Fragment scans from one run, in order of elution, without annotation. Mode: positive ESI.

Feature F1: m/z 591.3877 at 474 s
1) m/z 589.4146 I 100
2) m/z 588.4206 I 42
3) m/z 587.4004 I 34
4) m/z 550.9084 I 37
5) m/z 549.4377 I 35
6) m/z 517.3280 I 41
7) m/z 505.3336 I 43
8) m/z 479.2715 I 79
9) m/z 462.7790 I 49
10) m/z 426.7293 I 60
11) m/z 405.1838 I 39
12) m/z 262.1291 I 39
13) m/z 240.9674 I 39
14) m/z 236.9127 I 41
15) m/z 219.1672 I 37
16) m/z 200.0298 I 39
17) m/z 191.1396 I 33
18) m/z 184.8981 I 38
19) m/z 154.1035 I 50
20) m/z 153.1069 I 79
21) m/z 143.0210 I 36
22) m/z 141.0687 I 51

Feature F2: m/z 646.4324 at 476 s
1) m/z 644.3890 I 49
2) m/z 586.3995 I 75
3) m/z 584.4127 I 45
4) m/z 538.3995 I 55
5) m/z 537.3887 I 58
6) m/z 534.2823 I 55
7) m/z 530.9108 I 37
8) m/z 526.3868 I 50
9) m/z 479.2615 I 39
10) m/z 441.2991 I 44
11) m/z 441.2740 I 52
12) m/z 347.1732 I 49
13) m/z 291.1176 I 100
14) m/z 280.1528 I 78
15) m/z 270.1783 I 38
16) m/z 235.1559 I 39
17) m/z 235.1324 I 37
18) m/z 234.1466 I 38
19) m/z 223.0921 I 44
20) m/z 216.1326 I 46
21) m/z 126.0806 I 40
22) m/z 122.0986 I 37

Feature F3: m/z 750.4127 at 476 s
1) m/z 713.3782 I 6
2) m/z 712.3833 I 18
3) m/z 711.3796 I 46
4) m/z 710.3851 I 44
5) m/z 709.3792 I 100
6) m/z 696.3476 I 6
7) m/z 695.3461 I 10
8) m/z 694.3502 I 9
9) m/z 693.3492 I 21
10) m/z 653.3153 I 5
11) m/z 387.2092 I 5

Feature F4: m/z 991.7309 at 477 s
1) m/z 538.3954 I 11
2) m/z 537.3915 I 53
3) m/z 532.3892 I 4
4) m/z 481.2933 I 4
5) m/z 479.3206 I 8
6) m/z 478.3223 I 32
7) m/z 477.3163 I 100
8) m/z 417.2987 I 8
9) m/z 365.1927 I 5
10) m/z 344.3871 I 4
11) m/z 305.1810 I 5
12) m/z 253.0684 I 5
13) m/z 171.0630 I 8
14) m/z 153.0549 I 7

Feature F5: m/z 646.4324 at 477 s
1) m/z 646.4321 I 100
2) m/z 644.4073 I 74
3) m/z 624.6397 I 64
4) m/z 599.5174 I 58
5) m/z 537.4087 I 52
6) m/z 479.2776 I 68
7) m/z 425.7678 I 50
8) m/z 348.2033 I 50
9) m/z 347.1710 I 77
10) m/z 263.1484 I 51
11) m/z 262.1470 I 51
12) m/z 253.1267 I 58
13) m/z 238.9018 I 49
14) m/z 235.1144 I 50
15) m/z 235.0381 I 73
16) m/z 217.1182 I 52
17) m/z 191.1754 I 52
18) m/z 191.1534 I 58
19) m/z 188.1410 I 53
20) m/z 185.1255 I 53
21) m/z 180.0586 I 51
22) m/z 179.1756 I 52

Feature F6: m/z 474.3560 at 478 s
1) m/z 463.2715 I 25
2) m/z 427.3298 I 27
3) m/z 400.2429 I 22
4) m/z 365.1879 I 53
5) m/z 364.2342 I 27
6) m/z 362.2281 I 100
7) m/z 360.2307 I 25
8) m/z 305.1750 I 24
9) m/z 282.8274 I 27
10) m/z 250.1038 I 37
11) m/z 249.0714 I 25
12) m/z 235.2395 I 25
13) m/z 210.9798 I 27
14) m/z 201.0981 I 27
15) m/z 184.8883 I 25
16) m/z 173.9995 I 24
17) m/z 171.0662 I 27
18) m/z 154.0565 I 22
19) m/z 153.0491 I 25
20) m/z 150.0292 I 24
21) m/z 125.0593 I 22
22) m/z 119.0803 I 22

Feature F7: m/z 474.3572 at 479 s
1) m/z 474.3502 I 93
2) m/z 472.3185 I 21
3) m/z 471.3070 I 19
4) m/z 364.2531 I 20
5) m/z 363.2294 I 21
6) m/z 362.2260 I 100
7) m/z 362.1951 I 45
8) m/z 361.1914 I 60
9) m/z 350.9335 I 20
10) m/z 348.1871 I 20
11) m/z 308.0141 I 21
12) m/z 307.0996 I 20
13) m/z 305.1842 I 26
14) m/z 305.1313 I 73
15) m/z 254.1474 I 20
16) m/z 249.0632 I 47
17) m/z 232.1026 I 21
18) m/z 216.1192 I 20
19) m/z 215.0700 I 20
20) m/z 200.8639 I 21
21) m/z 169.0986 I 22
22) m/z 153.0567 I 31

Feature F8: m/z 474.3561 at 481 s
1) m/z 474.3594 I 10
2) m/z 417.2426 I 10
3) m/z 362.1949 I 25
4) m/z 361.1906 I 53
5) m/z 360.2097 I 13
6) m/z 323.1684 I 8
7) m/z 312.1750 I 8
8) m/z 306.1288 I 11
9) m/z 305.1267 I 90
10) m/z 267.7699 I 8
11) m/z 251.0760 I 9
12) m/z 249.0668 I 100
13) m/z 248.0919 I 13
14) m/z 235.0567 I 8
15) m/z 234.1056 I 8
16) m/z 233.0865 I 8
17) m/z 168.0522 I 9
18) m/z 164.0970 I 7
19) m/z 147.1160 I 8
20) m/z 137.8253 I 8
21) m/z 131.0821 I 10
22) m/z 122.0131 I 8

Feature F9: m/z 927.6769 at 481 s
1) m/z 539.4011 I 12
2) m/z 538.3981 I 32
3) m/z 537.3943 I 100
4) m/z 413.2655 I 13

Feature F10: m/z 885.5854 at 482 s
1) m/z 883.5861 I 4
2) m/z 836.1620 I 5
3) m/z 770.4545 I 4
4) m/z 635.4266 I 4
5) m/z 577.3766 I 4
6) m/z 497.2982 I 8
7) m/z 496.3853 I 5
8) m/z 496.3006 I 38
9) m/z 495.2983 I 100
10) m/z 415.2722 I 5
11) m/z 414.2694 I 16
12) m/z 413.2654 I 32
13) m/z 404.3954 I 4
14) m/z 387.8220 I 4
15) m/z 327.1235 I 4
16) m/z 325.3224 I 5
17) m/z 305.8665 I 4
18) m/z 302.9391 I 5
19) m/z 268.1445 I 5
20) m/z 225.1392 I 5
21) m/z 223.1159 I 4
22) m/z 107.9650 I 4

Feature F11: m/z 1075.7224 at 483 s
1) m/z 703.4675 I 5
2) m/z 687.4420 I 20
3) m/z 686.4409 I 60
4) m/z 685.4338 I 100
5) m/z 414.2675 I 16
6) m/z 413.2652 I 63
7) m/z 301.1390 I 12

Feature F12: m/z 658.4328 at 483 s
1) m/z 658.4301 I 100
2) m/z 598.4053 I 47
3) m/z 551.3218 I 31
4) m/z 546.2993 I 16
5) m/z 539.3911 I 14
6) m/z 495.2706 I 44
7) m/z 487.2929 I 15
8) m/z 486.2840 I 35
9) m/z 439.1996 I 22
10) m/z 383.1407 I 28
11) m/z 314.1421 I 18
12) m/z 310.1624 I 20
13) m/z 293.1552 I 14
14) m/z 292.1541 I 46
15) m/z 274.1438 I 37
16) m/z 257.1417 I 17
17) m/z 256.1336 I 20
18) m/z 247.1367 I 21
19) m/z 246.1499 I 27
20) m/z 229.1243 I 17
21) m/z 228.1387 I 17
22) m/z 201.1224 I 15

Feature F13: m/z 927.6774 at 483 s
1) m/z 925.3161 I 6
2) m/z 692.9465 I 7
3) m/z 628.4416 I 6
4) m/z 603.4035 I 6
5) m/z 539.3907 I 7
6) m/z 538.3939 I 40
7) m/z 537.3926 I 100
8) m/z 536.8214 I 5
9) m/z 519.3677 I 5
10) m/z 471.5209 I 5
11) m/z 414.2773 I 5
12) m/z 413.2563 I 12
13) m/z 299.0645 I 5
14) m/z 288.1682 I 6
15) m/z 270.1494 I 6
16) m/z 266.1665 I 7
17) m/z 265.1608 I 5
18) m/z 265.0798 I 6
19) m/z 209.0244 I 5
20) m/z 208.0271 I 7
21) m/z 189.0459 I 6
22) m/z 113.0575 I 7

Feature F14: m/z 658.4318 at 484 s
1) m/z 658.4256 I 100
2) m/z 607.3647 I 23
3) m/z 599.4165 I 19
4) m/z 598.4100 I 33
5) m/z 551.3159 I 44
6) m/z 546.2995 I 21
7) m/z 495.2645 I 75
8) m/z 487.2837 I 28
9) m/z 439.2053 I 71
10) m/z 426.2594 I 23
11) m/z 383.1341 I 39
12) m/z 327.0801 I 57
13) m/z 292.1574 I 40
14) m/z 275.1412 I 19
15) m/z 274.1444 I 43
16) m/z 246.1519 I 54
17) m/z 229.1194 I 22
18) m/z 228.1364 I 37
19) m/z 218.1487 I 20
20) m/z 201.1270 I 42
21) m/z 200.1406 I 21
22) m/z 189.0939 I 27

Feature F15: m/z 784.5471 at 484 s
1) m/z 781.5107 I 6
2) m/z 663.4454 I 5
3) m/z 608.3946 I 4
4) m/z 607.3820 I 8
5) m/z 551.3350 I 9
6) m/z 551.3281 I 5
7) m/z 496.2661 I 8
8) m/z 495.2618 I 15
9) m/z 439.1960 I 9
10) m/z 414.2687 I 14
11) m/z 413.2659 I 20
12) m/z 392.2856 I 11
13) m/z 391.2726 I 10
14) m/z 363.1712 I 5
15) m/z 301.1379 I 8
16) m/z 273.1902 I 5
17) m/z 124.0868 I 33
18) m/z 123.0943 I 19
19) m/z 122.0960 I 100
20) m/z 112.0838 I 5
21) m/z 107.0742 I 8
22) m/z 106.0655 I 7

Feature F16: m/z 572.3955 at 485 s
1) m/z 572.3918 I 100
2) m/z 569.3708 I 7
3) m/z 513.3680 I 17
4) m/z 512.3713 I 44
5) m/z 461.2675 I 14
6) m/z 460.2628 I 24
7) m/z 401.2415 I 7
8) m/z 400.2395 I 23
9) m/z 349.1361 I 10
10) m/z 348.1396 I 12
11) m/z 288.1199 I 16
12) m/z 266.1387 I 28
13) m/z 249.1317 I 11
14) m/z 248.1257 I 57
15) m/z 230.1225 I 14
16) m/z 220.1339 I 21
17) m/z 203.1238 I 17
18) m/z 202.1206 I 36
19) m/z 193.1232 I 8
20) m/z 192.1452 I 8
21) m/z 175.1109 I 20
22) m/z 174.1264 I 12

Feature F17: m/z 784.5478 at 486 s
1) m/z 685.4310 I 10
2) m/z 663.4492 I 5
3) m/z 607.3904 I 10
4) m/z 552.3262 I 5
5) m/z 551.3248 I 10
6) m/z 496.2687 I 5
7) m/z 495.2629 I 11
8) m/z 439.2002 I 13
9) m/z 383.1385 I 5
10) m/z 125.0904 I 4
11) m/z 124.0855 I 19
12) m/z 123.0934 I 14
13) m/z 122.0959 I 100
14) m/z 107.0713 I 8

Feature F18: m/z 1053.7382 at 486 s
1) m/z 943.1215 I 24
2) m/z 687.4550 I 32
3) m/z 686.4432 I 73
4) m/z 685.4299 I 100
5) m/z 537.3704 I 20
6) m/z 400.8204 I 20
7) m/z 397.3333 I 21
8) m/z 397.2817 I 25
9) m/z 396.3539 I 21
10) m/z 395.1649 I 38
11) m/z 393.2810 I 21
12) m/z 392.2790 I 22
13) m/z 391.2763 I 30
14) m/z 390.3017 I 30
15) m/z 389.2946 I 24
16) m/z 386.2903 I 21
17) m/z 374.3084 I 20
18) m/z 330.0960 I 20
19) m/z 322.8960 I 24
20) m/z 242.8960 I 21
21) m/z 202.0532 I 20
22) m/z 129.9835 I 19

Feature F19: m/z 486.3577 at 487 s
1) m/z 486.3541 I 100
2) m/z 484.2912 I 7
3) m/z 483.3849 I 8
4) m/z 442.2204 I 9
5) m/z 430.1159 I 11
6) m/z 421.2704 I 7
7) m/z 403.1952 I 9
8) m/z 376.2216 I 8
9) m/z 375.2362 I 11
10) m/z 374.2302 I 69
11) m/z 367.4170 I 8
12) m/z 294.8217 I 10
13) m/z 285.0511 I 8
14) m/z 263.1189 I 7
15) m/z 262.1049 I 9
16) m/z 244.0875 I 9
17) m/z 240.1371 I 8
18) m/z 210.1193 I 8
19) m/z 183.0974 I 10
20) m/z 154.0047 I 12
21) m/z 133.0629 I 8
22) m/z 130.0426 I 7

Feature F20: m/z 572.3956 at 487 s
1) m/z 569.3170 I 57
2) m/z 513.3701 I 100
3) m/z 505.3070 I 54
4) m/z 483.2755 I 51
5) m/z 401.2432 I 54
6) m/z 386.6662 I 64
7) m/z 359.3733 I 84
8) m/z 331.2313 I 80
9) m/z 289.1995 I 54
10) m/z 286.8148 I 51
11) m/z 265.0926 I 69
12) m/z 248.0917 I 58
13) m/z 247.7815 I 59
14) m/z 234.1846 I 50
15) m/z 231.1123 I 51
16) m/z 230.1269 I 54
17) m/z 202.1185 I 55
18) m/z 172.1719 I 57
19) m/z 149.1310 I 55
20) m/z 125.0014 I 50
21) m/z 97.0289 I 54
22) m/z 93.1127 I 72

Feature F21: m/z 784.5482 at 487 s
1) m/z 607.3875 I 14
2) m/z 552.3311 I 5
3) m/z 551.3249 I 13
4) m/z 496.2752 I 4
5) m/z 495.2644 I 18
6) m/z 440.2079 I 5
7) m/z 439.1982 I 15
8) m/z 124.0863 I 28
9) m/z 123.0948 I 19
10) m/z 122.0957 I 100

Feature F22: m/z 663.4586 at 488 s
1) m/z 608.3914 I 5
2) m/z 607.3878 I 12
3) m/z 553.3314 I 7
4) m/z 552.3293 I 18
5) m/z 551.3271 I 46
6) m/z 497.2718 I 11
7) m/z 496.2679 I 41
8) m/z 495.2654 I 100
9) m/z 440.2072 I 37
10) m/z 439.2018 I 88
11) m/z 384.1403 I 18
12) m/z 383.1400 I 67
13) m/z 328.0793 I 8
14) m/z 327.0766 I 34
15) m/z 307.1075 I 10
16) m/z 251.0432 I 6
17) m/z 147.1169 I 4

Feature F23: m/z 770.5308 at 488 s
1) m/z 768.2677 I 8
2) m/z 686.4398 I 29
3) m/z 685.4348 I 26
4) m/z 622.3935 I 9
5) m/z 607.3723 I 10
6) m/z 495.2580 I 10
7) m/z 473.0623 I 8
8) m/z 467.7896 I 8
9) m/z 443.2842 I 9
10) m/z 439.2332 I 13
11) m/z 439.2043 I 11
12) m/z 438.2780 I 9
13) m/z 435.1128 I 9
14) m/z 417.0158 I 10
15) m/z 383.1357 I 13
16) m/z 315.1852 I 8
17) m/z 195.0005 I 9
18) m/z 178.9972 I 8
19) m/z 109.0805 I 26
20) m/z 108.0807 I 100
21) m/z 107.8925 I 8
22) m/z 83.8683 I 9

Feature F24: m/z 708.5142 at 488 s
1) m/z 706.4573 I 14
2) m/z 687.4659 I 20
3) m/z 670.4714 I 10
4) m/z 664.4611 I 20
5) m/z 663.4441 I 15
6) m/z 647.4301 I 13
7) m/z 608.3876 I 39
8) m/z 607.3899 I 37
9) m/z 553.3275 I 13
10) m/z 552.3350 I 24
11) m/z 551.3276 I 37
12) m/z 496.3318 I 13
13) m/z 496.2845 I 16
14) m/z 496.2600 I 11
15) m/z 495.2647 I 100
16) m/z 445.8694 I 11
17) m/z 440.1953 I 34
18) m/z 439.2027 I 52
19) m/z 438.8366 I 13
20) m/z 383.1360 I 14
21) m/z 371.1746 I 10
22) m/z 188.2394 I 11

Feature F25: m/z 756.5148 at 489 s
1) m/z 756.5251 I 8
2) m/z 715.3691 I 6
3) m/z 714.3910 I 10
4) m/z 713.3849 I 38
5) m/z 712.3840 I 100
6) m/z 711.3810 I 37
7) m/z 697.3467 I 8
8) m/z 696.3515 I 17
9) m/z 695.3480 I 7
10) m/z 686.4349 I 17
11) m/z 685.4361 I 20
12) m/z 656.3218 I 7
13) m/z 656.2997 I 5
14) m/z 655.3256 I 8
15) m/z 647.4069 I 4
16) m/z 524.2396 I 5
17) m/z 387.2082 I 7
18) m/z 335.0536 I 5
19) m/z 94.0650 I 21

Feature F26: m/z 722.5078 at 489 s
1) m/z 686.4377 I 17
2) m/z 685.4347 I 100
3) m/z 551.3287 I 4
4) m/z 495.2634 I 10
5) m/z 439.2005 I 5

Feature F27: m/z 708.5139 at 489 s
1) m/z 706.4684 I 20
2) m/z 705.4615 I 26
3) m/z 704.5261 I 17
4) m/z 703.8500 I 17
5) m/z 687.4694 I 26
6) m/z 663.4535 I 26
7) m/z 647.4285 I 15
8) m/z 619.1501 I 15
9) m/z 608.3930 I 46
10) m/z 607.3930 I 42
11) m/z 552.3349 I 18
12) m/z 551.3289 I 70
13) m/z 496.2729 I 72
14) m/z 495.2661 I 100
15) m/z 440.2029 I 47
16) m/z 439.1953 I 68
17) m/z 435.9642 I 16
18) m/z 384.1423 I 29
19) m/z 383.1404 I 30
20) m/z 355.7451 I 16
21) m/z 328.0706 I 18
22) m/z 216.1018 I 17

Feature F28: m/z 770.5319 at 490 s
1) m/z 768.2896 I 9
2) m/z 768.1407 I 9
3) m/z 751.8770 I 11
4) m/z 712.1277 I 9
5) m/z 687.4555 I 9
6) m/z 685.4427 I 38
7) m/z 607.3944 I 9
8) m/z 551.3337 I 10
9) m/z 495.2862 I 11
10) m/z 495.2553 I 23
11) m/z 473.0735 I 12
12) m/z 439.2702 I 10
13) m/z 439.2080 I 10
14) m/z 417.0046 I 13
15) m/z 360.9408 I 12
16) m/z 237.1484 I 10
17) m/z 232.1725 I 9
18) m/z 158.9643 I 9
19) m/z 147.1179 I 10
20) m/z 110.0742 I 9
21) m/z 109.0752 I 33
22) m/z 108.0801 I 100

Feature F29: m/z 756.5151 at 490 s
1) m/z 714.3947 I 11
2) m/z 713.3845 I 29
3) m/z 712.3821 I 100
4) m/z 711.3771 I 36
5) m/z 697.3528 I 12
6) m/z 696.3545 I 15
7) m/z 695.3427 I 11
8) m/z 687.4432 I 7
9) m/z 686.4395 I 14
10) m/z 685.4370 I 23
11) m/z 656.3399 I 5
12) m/z 655.3221 I 6
13) m/z 582.3912 I 5
14) m/z 551.3312 I 5
15) m/z 524.2331 I 8
16) m/z 490.1729 I 6
17) m/z 489.1881 I 4
18) m/z 489.1579 I 5
19) m/z 449.1429 I 5
20) m/z 439.1926 I 6
21) m/z 94.0649 I 15

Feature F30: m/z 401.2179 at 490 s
1) m/z 353.6836 I 39
2) m/z 352.1390 I 45
3) m/z 344.6568 I 41
4) m/z 342.0199 I 47
5) m/z 324.6503 I 39
6) m/z 319.1837 I 43
7) m/z 313.1953 I 41
8) m/z 291.0777 I 50
9) m/z 282.0715 I 62
10) m/z 278.0815 I 87
11) m/z 278.0345 I 40
12) m/z 276.0765 I 49
13) m/z 264.0487 I 65
14) m/z 264.0243 I 49
15) m/z 248.0164 I 41
16) m/z 212.1118 I 43
17) m/z 197.2247 I 38
18) m/z 191.1399 I 100
19) m/z 172.1379 I 40
20) m/z 161.1272 I 41
21) m/z 147.1187 I 50
22) m/z 98.9577 I 39

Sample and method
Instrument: maXis
Sample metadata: extract: methanol; dose: 10 µM; run type: standard
Study: NIH Pharmacologically Active Library
Accession: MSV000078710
